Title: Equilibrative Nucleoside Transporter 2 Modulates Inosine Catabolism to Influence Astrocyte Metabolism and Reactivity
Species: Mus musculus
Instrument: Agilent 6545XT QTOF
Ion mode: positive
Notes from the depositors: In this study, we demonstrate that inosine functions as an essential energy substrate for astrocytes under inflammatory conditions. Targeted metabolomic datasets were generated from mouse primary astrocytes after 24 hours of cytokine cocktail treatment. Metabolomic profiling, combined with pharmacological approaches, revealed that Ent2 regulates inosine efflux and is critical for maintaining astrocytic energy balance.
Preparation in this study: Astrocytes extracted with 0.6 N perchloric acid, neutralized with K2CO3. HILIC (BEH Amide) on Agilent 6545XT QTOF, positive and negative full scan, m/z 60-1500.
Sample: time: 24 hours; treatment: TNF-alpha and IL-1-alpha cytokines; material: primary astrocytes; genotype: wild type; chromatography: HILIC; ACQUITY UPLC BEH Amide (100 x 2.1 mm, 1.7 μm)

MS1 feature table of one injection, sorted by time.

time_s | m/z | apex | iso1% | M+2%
641 | 137.097 | 3.6e2 | - | -
641 | 337.141 | 3.3e2 | - | -
641 | 152.070 | 4.0e2 | - | -
641 | 427.377 | 2.6e2 | - | -
642 | 98.975 | 3.1e2 | - | -
642 | 436.112 | 2.7e2 | - | -
643 | 225.132 | 6.6e2 | - | -
644 | 121.040 | 3.0e2 | - | -
645 | 112.077 | 4.3e2 | - | -
646 | 101.060 | 4.1e2 | - | -
647 | 251.982 | 3.4e2 | - | -
647 | 123.055 | 3.1e2 | - | -
649 | 153.138 | 3.6e2 | - | -
650 | 108.080 | 3.8e2 | - | -
650 | 243.218 | 3.1e2 | - | -
651 | 143.154 | 2.5e2 | - | -
651 | 116.071 | 2.9e2 | - | -
652 | 109.065 | 4.0e2 | - | -
652 | 108.044 | 3.5e2 | - | -
652 | 619.180 | 3.0e2 | - | -
655 | 183.102 | 3.5e2 | - | -
655 | 142.142 | 2.9e2 | - | -
656 | 184.073 | 2.9e2 | - | -
657 | 142.122 | 2.9e2 | - | -
657 | 427.377 | 2.9e2 | - | -
658 | 202.105 | 2.8e2 | - | -
659 | 156.961 | 5.0e2 | - | -
659 | 337.142 | 2.5e2 | - | -
660 | 152.070 | 3.9e2 | - | -
660 | 119.087 | 3.7e2 | - | -
661 | 108.080 | 3.7e2 | - | -
661 | 251.982 | 3.1e2 | - | -
662 | 267.120 | 2.8e2 | - | -
663 | 436.111 | 3.6e2 | - | -
664 | 619.180 | 3.4e2 | - | -
664 | 121.040 | 3.3e2 | - | -
665 | 121.064 | 3.0e2 | - | -
666 | 137.097 | 3.2e2 | - | -
666 | 70.066 | 2.9e2 | - | -
666 | 320.874 | 2.5e2 | - | -
